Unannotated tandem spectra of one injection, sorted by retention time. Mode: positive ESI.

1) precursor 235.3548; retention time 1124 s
189.103:999 159.132:963 175.078:949 191.140:857 203.078:667 176.101:593 157.094:562 217.079:561 185.071:489 147.109:424 207.028:311 131.108:301 193.119:259 202.046:257 119.131:225 144.061:169 151.067:161 189.939:151 205.044:150 165.061:137 193.876:132 161.176:122 105.144:112 217.953:103 117.096:100 157.985:99 133.050:99 208.001:89 149.131:86 215.910:82 179.103:80 139.094:76 167.059:70 187.960:70 203.962:66 162.041:62

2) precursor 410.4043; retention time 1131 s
283.175:999 190.053:654 162.089:300 289.096:230 284.170:211 134.127:93 191.035:74 391.259:55 163.107:52 388.210:48 379.325:42 311.263:30 392.171:28 364.889:28 336.020:28 334.060:28 287.252:27 389.012:26 383.039:24 351.232:22 407.150:19 381.203:19 156.138:18 381.917:18 391.736:18 339.293:18 303.174:17 289.996:17 402.987:17 390.040:17 118.101:16 389.383:16 363.948:16 346.116:15 392.963:15 393.313:15

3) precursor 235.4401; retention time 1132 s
159.119:999 189.116:821 157.073:627 203.058:623 185.101:599 191.081:549 175.097:520 176.126:392 207.036:388 216.924:367 147.072:277 131.078:264 161.051:190 151.126:181 189.929:178 139.057:171 205.961:157 218.981:147 193.904:140 119.129:122 117.126:110 144.025:109 173.068:105 133.160:103 202.061:92 176.977:87 193.068:86 215.966:81 205.030:81 207.226:77 145.030:76 140.947:75 218.037:71 160.137:66 217.071:62 179.023:59

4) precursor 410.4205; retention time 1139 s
283.157:999 190.066:627 162.121:353 289.106:235 284.124:204 134.102:95 191.031:89 391.096:65 334.166:54 163.161:52 284.254:52 389.799:50 391.859:41 393.304:33 338.033:29 320.053:28 400.050:27 387.155:23 185.138:21 369.185:21 119.058:20 367.276:20 331.947:19 385.778:18 338.897:17 222.990:17 381.858:17 359.998:17 296.119:16 269.085:15 381.118:15 392.391:15

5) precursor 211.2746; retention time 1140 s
193.115:999 191.095:617 177.034:510 193.918:434 181.027:410 167.055:365 151.022:360 134.053:258 141.036:250 175.038:237 107.083:209 192.080:191 123.013:160 209.006:151

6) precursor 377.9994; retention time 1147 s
159.104:999 253.194:849 171.088:750 295.219:431 157.078:412 251.143:410 197.142:369 309.167:272 293.187:249 185.119:189 241.198:175 211.106:166 225.075:163 199.124:158 332.034:158 283.171:157 213.142:153 252.141:144 145.074:125 307.242:115 172.080:112 155.111:110 269.212:107 281.214:107 239.161:104 255.154:96 267.125:93 229.091:91 209.146:90 158.089:89 149.177:88 196.044:79 356.830:77 205.165:77 183.075:75 160.157:71

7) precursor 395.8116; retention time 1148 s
251.145:999 363.246:993 376.199:593 269.115:533 337.187:501 271.148:482 377.295:470 379.298:452 253.127:435 378.230:413 364.282:318 254.170:272 268.050:241 163.176:217 338.210:206 199.127:201 311.177:198 211.106:161 325.308:155 147.134:147 227.160:144 210.116:133 313.154:130 217.120:130 214.212:128 155.100:126 272.117:124 173.043:123 283.265:122 242.206:122 225.155:122 307.146:120 267.094:119 381.189:119 197.139:118 270.147:118

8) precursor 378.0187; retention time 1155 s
159.130:999 253.183:861 295.218:608 185.050:442 251.112:389 309.192:383 157.099:366 171.099:364 356.159:277 293.140:262 183.090:254 197.085:249 199.148:232 267.150:229 173.160:222 211.117:194 227.000:191 209.052:179 269.247:173 278.882:151 359.317:149 285.023:149 129.157:148 297.305:142 161.127:141 213.144:140 323.335:138 223.102:132 296.284:132 255.179:131 155.088:124 145.070:123 336.219:122 332.084:119 354.839:118 279.835:114

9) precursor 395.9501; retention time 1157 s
363.321:999 379.323:782 377.195:683 376.209:676 271.211:523 253.081:516 251.093:423 364.245:421 337.323:374 268.078:331 269.160:325 378.383:309 295.200:289 190.056:237 159.167:234 275.867:227 367.951:216 198.993:212 381.096:212 283.104:211 243.155:211 293.797:188 382.226:182 254.172:175 336.250:174 339.281:174 349.390:173 161.991:172 227.145:165 338.199:165 353.167:165 394.322:160 297.272:156 350.084:153 297.959:148 267.068:141

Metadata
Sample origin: Fungi
Mass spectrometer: amaZon X
Preparation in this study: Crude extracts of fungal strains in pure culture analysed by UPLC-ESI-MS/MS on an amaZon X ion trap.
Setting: root endosphere isolate
Method: UPLC-ESI-MS/MS, amaZon X
Material: crude extract of pure fungal culture
Data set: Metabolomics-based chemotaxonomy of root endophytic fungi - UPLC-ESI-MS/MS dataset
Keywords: Endophytes, Fungi
